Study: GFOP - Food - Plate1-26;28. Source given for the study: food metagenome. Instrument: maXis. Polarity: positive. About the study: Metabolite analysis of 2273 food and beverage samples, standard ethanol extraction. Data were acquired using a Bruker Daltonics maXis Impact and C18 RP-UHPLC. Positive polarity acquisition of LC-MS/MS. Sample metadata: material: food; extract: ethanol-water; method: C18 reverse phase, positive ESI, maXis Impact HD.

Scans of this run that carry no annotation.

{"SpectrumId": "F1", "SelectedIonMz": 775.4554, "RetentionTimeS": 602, "msms": [[184.0747, 100], [649.4454, 50], [775.4509, 42], [650.4476, 21], [651.4580, 18], [535.4382, 14], [772.5042, 11], [148.9980, 7], [507.4110, 7], [653.4741, 6], [652.4622, 6], [587.4701, 5], [536.4434, 5], [771.5038, 4]]}

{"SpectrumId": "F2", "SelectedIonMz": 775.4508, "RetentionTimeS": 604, "msms": [[184.0743, 100], [649.4439, 85], [775.4519, 61], [650.4484, 42], [651.4556, 24], [535.4355, 16], [772.5072, 13], [467.3731, 10], [587.4675, 9], [148.9984, 9], [653.4764, 7], [773.5079, 7], [652.4631, 6], [536.4431, 5]]}

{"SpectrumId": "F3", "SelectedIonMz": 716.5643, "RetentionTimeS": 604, "msms": [[536.5045, 100], [537.5098, 34], [554.5150, 31], [593.4565, 26], [282.2798, 20], [555.5182, 12], [272.2585, 11], [264.2696, 8], [518.4962, 6], [538.5101, 6], [594.4514, 5], [283.2849, 5], [121.1010, 5], [241.1950, 4]]}

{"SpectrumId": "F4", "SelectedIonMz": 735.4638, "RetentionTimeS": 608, "msms": [[597.4865, 100], [609.4507, 39], [598.4967, 26], [275.2018, 22], [635.4628, 16], [610.4591, 14], [304.2645, 12], [121.0988, 9], [335.2569, 9], [733.4379, 9], [636.4669, 9], [276.2040, 8], [179.1442, 7], [619.4684, 7]]}

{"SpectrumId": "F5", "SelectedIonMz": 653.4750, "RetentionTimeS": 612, "msms": [[653.4755, 100], [651.4589, 14], [317.2098, 12], [373.2375, 7], [337.2749, 3], [318.2146, 3], [531.4031, 3], [338.2760, 2], [529.3902, 1], [374.2366, 1], [299.1972, 1], [650.4377, 1]]}

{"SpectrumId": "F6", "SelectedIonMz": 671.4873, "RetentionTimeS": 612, "msms": [[671.4852, 100], [545.4197, 32], [259.2054, 29], [571.4769, 29], [313.2746, 21], [669.4719, 18], [333.2056, 18], [668.4501, 12], [161.1333, 12], [572.4755, 11], [147.1143, 10], [333.2429, 10], [546.4199, 9], [315.2351, 9]]}

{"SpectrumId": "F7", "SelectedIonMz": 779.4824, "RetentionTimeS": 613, "msms": [[653.4775, 100], [779.4811, 66], [184.0737, 48], [654.4772, 33], [777.4643, 19], [467.3745, 18], [651.4545, 15], [655.4839, 14], [148.9994, 13], [650.4457, 12], [776.4540, 12], [587.4678, 10], [652.4609, 10], [468.3760, 9]]}

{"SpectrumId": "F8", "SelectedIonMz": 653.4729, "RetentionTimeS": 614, "msms": [[651.4594, 100], [653.4731, 56], [317.2111, 23], [531.4056, 10], [373.2378, 9], [318.2137, 6], [121.0990, 5], [203.0526, 4]]}

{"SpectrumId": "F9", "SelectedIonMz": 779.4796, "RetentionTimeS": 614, "msms": [[653.4740, 100], [779.4830, 69], [654.4795, 43], [184.0734, 32], [651.4570, 20], [467.3740, 17], [650.4425, 16], [655.4788, 15], [777.4639, 15], [777.5789, 13], [148.9986, 12], [776.4542, 11], [587.4674, 10], [535.4357, 8]]}

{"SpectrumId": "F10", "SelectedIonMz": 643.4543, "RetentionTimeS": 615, "msms": [[643.4554, 100], [331.1881, 22], [387.2153, 11], [313.2773, 6], [388.2219, 3], [517.3848, 2], [332.1909, 2], [519.4109, 2], [520.4178, 1], [333.1972, 1]]}

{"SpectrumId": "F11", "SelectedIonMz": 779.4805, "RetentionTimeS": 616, "msms": [[653.4737, 100], [779.4852, 97], [654.4797, 48], [184.0743, 39], [777.5891, 34], [651.4567, 33], [776.4515, 33], [650.4451, 29], [777.4597, 26], [148.9987, 22], [467.3735, 20], [655.4789, 17], [652.4642, 15], [339.2906, 14]]}

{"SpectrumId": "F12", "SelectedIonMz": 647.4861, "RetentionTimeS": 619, "msms": [[647.4839, 100], [335.2254, 13], [645.4696, 12], [644.4622, 9], [391.2441, 8], [315.1933, 8], [392.2542, 5], [371.2160, 5], [592.4905, 5], [313.2720, 4], [519.4023, 4], [389.2240, 4], [593.4966, 3], [518.3990, 3]]}

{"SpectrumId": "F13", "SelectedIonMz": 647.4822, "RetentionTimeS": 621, "msms": [[647.4850, 100], [644.4578, 27], [645.4711, 19], [335.2222, 14], [391.2465, 14], [313.2772, 6], [519.4056, 6], [552.4951, 6], [388.2213, 4], [332.1872, 3], [314.2793, 3], [331.1838, 3]]}

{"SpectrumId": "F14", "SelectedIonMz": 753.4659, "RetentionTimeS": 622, "msms": [[627.4593, 100], [753.4703, 70], [628.4639, 41], [629.4756, 31], [148.9975, 16], [609.4522, 11], [531.4116, 11], [293.2114, 10], [630.4761, 9], [751.4443, 9], [751.5253, 9], [631.4394, 7], [273.1870, 6], [613.4849, 6]]}

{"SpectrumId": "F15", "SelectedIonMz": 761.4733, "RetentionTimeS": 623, "msms": [[148.9979, 100], [743.4620, 100], [617.4553, 89], [635.4644, 65], [744.4677, 51], [184.0738, 35], [618.4573, 33], [761.4691, 30], [636.4627, 29], [575.5048, 28], [595.4710, 22], [615.4977, 21], [465.2391, 19], [596.4748, 15]]}

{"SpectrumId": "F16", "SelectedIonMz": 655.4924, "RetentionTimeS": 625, "msms": [[655.4900, 100], [319.2269, 11], [531.4380, 7], [375.2519, 6], [301.2177, 3], [201.1654, 3], [532.4481, 2], [653.4725, 2], [337.2611, 2], [313.2754, 2], [533.4234, 2], [203.1441, 2], [335.2532, 2]]}

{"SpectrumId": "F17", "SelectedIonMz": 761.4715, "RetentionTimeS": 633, "msms": [[743.4620, 100], [148.9984, 96], [617.4532, 95], [635.4636, 77], [744.4661, 49], [761.4745, 45], [618.4583, 40], [636.4674, 31], [595.4712, 20], [633.4476, 13], [745.4653, 12], [596.4742, 11], [467.2497, 11], [619.4615, 9]]}

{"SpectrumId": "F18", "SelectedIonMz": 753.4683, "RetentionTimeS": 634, "msms": [[627.4585, 100], [753.4691, 96], [628.4635, 41], [629.4702, 15], [148.9977, 14], [595.4720, 12], [625.4457, 11], [533.4238, 11], [751.4519, 8], [337.2753, 7], [609.4505, 7], [631.4831, 6], [293.2116, 6], [630.4834, 5]]}

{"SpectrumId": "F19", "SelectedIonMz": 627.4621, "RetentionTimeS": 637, "msms": [[627.4601, 100], [624.0331, 71], [315.1936, 26], [625.0326, 16], [371.2218, 14], [542.0125, 7], [560.0236, 4], [316.1960, 4], [623.0275, 3], [313.2768, 3], [541.0086, 3], [349.2398, 3], [372.2200, 3], [477.9886, 2]]}

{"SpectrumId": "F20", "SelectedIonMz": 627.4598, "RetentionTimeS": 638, "msms": [[624.0348, 100], [627.4614, 62], [625.0370, 18], [315.1919, 13], [371.2206, 11], [542.0118, 11], [275.2077, 4], [623.0389, 4], [55.0281, 4], [219.1732, 4], [560.0214, 4], [623.8984, 4], [313.2719, 3], [349.2412, 3]]}

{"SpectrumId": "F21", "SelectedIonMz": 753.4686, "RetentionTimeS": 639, "msms": [[627.4609, 100], [753.4686, 88], [751.4523, 76], [625.4431, 73], [626.4465, 39], [628.4601, 38], [148.9988, 34], [629.4731, 24], [533.4152, 23], [595.4788, 18], [751.5198, 13], [609.4468, 12], [643.4529, 12], [633.4451, 11]]}

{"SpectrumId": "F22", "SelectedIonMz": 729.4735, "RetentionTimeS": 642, "msms": [[603.4614, 100], [291.1955, 61], [604.4634, 46], [507.4040, 26], [273.1911, 17], [223.1335, 15], [313.2754, 13], [585.4585, 12], [605.4725, 12], [292.2027, 12], [239.2364, 11], [183.0412, 10], [508.4127, 9], [727.4641, 8]]}

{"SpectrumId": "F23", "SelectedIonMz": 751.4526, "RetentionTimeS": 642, "msms": [[751.4531, 100], [625.4434, 81], [627.4545, 45], [626.4420, 35], [148.9984, 18], [628.4625, 14], [629.4724, 11], [443.2548, 7], [644.4476, 6], [595.4717, 6], [609.4520, 5], [643.4544, 5], [735.4613, 4], [444.2539, 4]]}

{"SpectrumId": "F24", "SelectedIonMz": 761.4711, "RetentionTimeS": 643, "msms": [[633.4482, 100], [743.4641, 90], [148.9985, 81], [617.4556, 80], [635.4666, 71], [759.4581, 71], [634.4543, 54], [761.4722, 43], [744.4672, 40], [618.4565, 33], [575.5026, 32], [636.4694, 28], [595.4716, 21], [745.4684, 11]]}

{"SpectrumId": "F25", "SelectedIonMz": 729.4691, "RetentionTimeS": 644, "msms": [[603.4603, 100], [291.1964, 71], [604.4639, 58], [507.4046, 25], [313.2737, 21], [605.4742, 19], [223.1348, 19], [585.4500, 18], [273.1854, 17], [183.0395, 15], [292.2000, 12], [365.2353, 10], [239.2388, 9], [727.4515, 9]]}

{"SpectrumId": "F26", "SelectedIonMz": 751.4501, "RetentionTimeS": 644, "msms": [[751.4522, 100], [625.4438, 84], [626.4495, 32], [627.4584, 30], [148.9978, 14], [628.4628, 12], [629.4785, 9], [643.4610, 8], [495.2125, 7], [595.4735, 5], [443.2591, 3], [609.4476, 3], [611.4657, 3], [461.2655, 3]]}

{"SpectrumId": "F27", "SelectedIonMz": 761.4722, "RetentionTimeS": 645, "msms": [[633.4467, 100], [148.9983, 66], [635.4656, 60], [759.4548, 55], [617.4556, 53], [743.4602, 47], [634.4531, 42], [744.4689, 35], [761.4677, 24], [575.5032, 21], [618.4555, 20], [636.4684, 17], [596.4733, 8], [576.5025, 8]]}

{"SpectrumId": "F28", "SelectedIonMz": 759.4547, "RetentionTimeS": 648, "msms": [[633.4491, 100], [759.4586, 41], [148.9981, 40], [743.4645, 33], [634.4519, 30], [635.4622, 27], [617.4535, 26], [575.5035, 15], [636.4686, 11], [744.4620, 11], [618.4570, 10], [630.4804, 8], [651.4614, 5], [595.4666, 5]]}

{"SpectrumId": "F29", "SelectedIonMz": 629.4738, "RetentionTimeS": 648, "msms": [[629.4750, 100], [317.2098, 15], [373.2374, 10], [374.2405, 4], [318.2104, 2], [313.2784, 2], [337.2708, 2]]}

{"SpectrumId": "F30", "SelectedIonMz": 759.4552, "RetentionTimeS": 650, "msms": [[633.4488, 100], [759.4561, 58], [634.4498, 45], [148.9991, 27], [617.4575, 25], [743.4636, 23], [635.4601, 21], [575.5046, 13], [744.4636, 10], [630.4860, 9], [595.4726, 7], [631.4896, 7], [618.4570, 6], [651.4545, 6]]}

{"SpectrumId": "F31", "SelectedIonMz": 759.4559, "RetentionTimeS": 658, "msms": [[633.4481, 100], [759.4533, 50], [634.4519, 38], [148.9980, 22], [635.4565, 16], [630.4754, 13], [756.4829, 11], [575.4980, 9], [651.4564, 8], [757.4918, 8], [743.4550, 7], [595.4728, 6], [629.4703, 6], [617.4536, 6]]}

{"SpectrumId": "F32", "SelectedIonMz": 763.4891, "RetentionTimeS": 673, "msms": [[745.4777, 100], [619.4715, 66], [148.9983, 48], [637.4804, 33], [746.4810, 32], [763.4872, 30], [620.4729, 28], [638.4844, 28], [634.4512, 15], [747.4782, 11], [597.4875, 11], [621.4802, 10], [761.4814, 9], [598.4971, 9]]}

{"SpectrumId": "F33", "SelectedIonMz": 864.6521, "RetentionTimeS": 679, "msms": [[864.6532, 100]]}

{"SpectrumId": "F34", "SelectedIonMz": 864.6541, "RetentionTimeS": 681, "msms": [[864.6531, 100], [862.4808, 3]]}

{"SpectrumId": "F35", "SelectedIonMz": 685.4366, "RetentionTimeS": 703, "msms": [[685.4357, 100]]}

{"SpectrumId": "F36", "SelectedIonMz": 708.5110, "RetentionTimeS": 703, "msms": [[607.3912, 100], [663.4525, 96], [551.3295, 91], [495.2666, 69], [608.3926, 43], [664.4589, 42], [552.3334, 34], [496.2681, 21], [439.2007, 10], [609.3962, 10], [665.4589, 8], [553.3339, 5], [708.5004, 4], [497.2688, 3]]}

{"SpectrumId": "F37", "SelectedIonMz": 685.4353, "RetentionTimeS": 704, "msms": [[685.4345, 100], [553.3336, 1]]}

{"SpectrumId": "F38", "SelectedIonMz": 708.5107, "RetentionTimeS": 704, "msms": [[607.3913, 100], [663.4525, 89], [551.3284, 86], [495.2658, 60], [608.3944, 45], [664.4553, 43], [552.3331, 30], [496.2690, 20], [665.4595, 9], [609.3962, 9], [439.2060, 8], [553.3339, 6], [708.5074, 3], [497.2706, 3]]}

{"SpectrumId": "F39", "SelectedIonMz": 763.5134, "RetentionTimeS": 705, "msms": [[101.0712, 100], [635.4621, 47], [761.4738, 25], [636.4661, 19], [148.9969, 9], [745.4774, 8], [619.4724, 6], [637.4777, 6], [620.4741, 5], [760.4533, 5], [481.2310, 3], [102.0728, 3], [746.4824, 3]]}

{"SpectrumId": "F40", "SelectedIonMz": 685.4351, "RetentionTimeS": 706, "msms": [[685.4353, 100]]}

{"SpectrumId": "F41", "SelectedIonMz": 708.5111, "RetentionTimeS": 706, "msms": [[607.3911, 100], [551.3288, 92], [663.4537, 88], [495.2667, 68], [664.4570, 45], [608.3947, 43], [552.3317, 35], [496.2704, 19], [439.2031, 10], [665.4614, 10], [609.3987, 8], [553.3364, 6], [497.2709, 3], [440.2054, 3]]}

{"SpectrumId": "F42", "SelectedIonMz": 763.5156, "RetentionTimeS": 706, "msms": [[101.0715, 100], [635.4638, 31], [761.4716, 16], [636.4706, 11], [745.4825, 8], [102.0748, 7], [148.9961, 7], [619.4754, 6], [746.4875, 4], [637.4739, 3], [760.4628, 3], [653.4744, 2], [607.3758, 2], [635.4056, 2]]}

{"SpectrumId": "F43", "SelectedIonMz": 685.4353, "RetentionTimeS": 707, "msms": [[685.4355, 100], [609.4059, 1]]}

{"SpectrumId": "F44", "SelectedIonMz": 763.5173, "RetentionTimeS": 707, "msms": [[101.0724, 100], [635.4622, 72], [761.4764, 59], [636.4705, 38], [619.4685, 16], [745.4726, 16], [148.9962, 15], [760.4626, 11], [746.4786, 11], [637.4781, 10], [620.4787, 8], [638.4736, 7], [133.1017, 5], [621.4854, 4]]}

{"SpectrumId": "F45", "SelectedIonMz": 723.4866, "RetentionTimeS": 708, "msms": [[685.4365, 100], [686.4404, 30], [551.3293, 14], [607.3910, 13], [663.4529, 10], [495.2687, 8], [664.4534, 6], [608.3949, 5], [552.3282, 4], [687.4449, 4], [496.2653, 3], [597.4843, 2], [723.4951, 2], [665.4525, 1]]}

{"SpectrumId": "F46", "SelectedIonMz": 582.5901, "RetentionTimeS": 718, "msms": [[282.2804, 100], [299.3066, 49], [281.2973, 16], [537.5405, 16], [283.2832, 12], [538.5395, 12], [300.3092, 10], [539.5470, 5], [282.2424, 4]]}
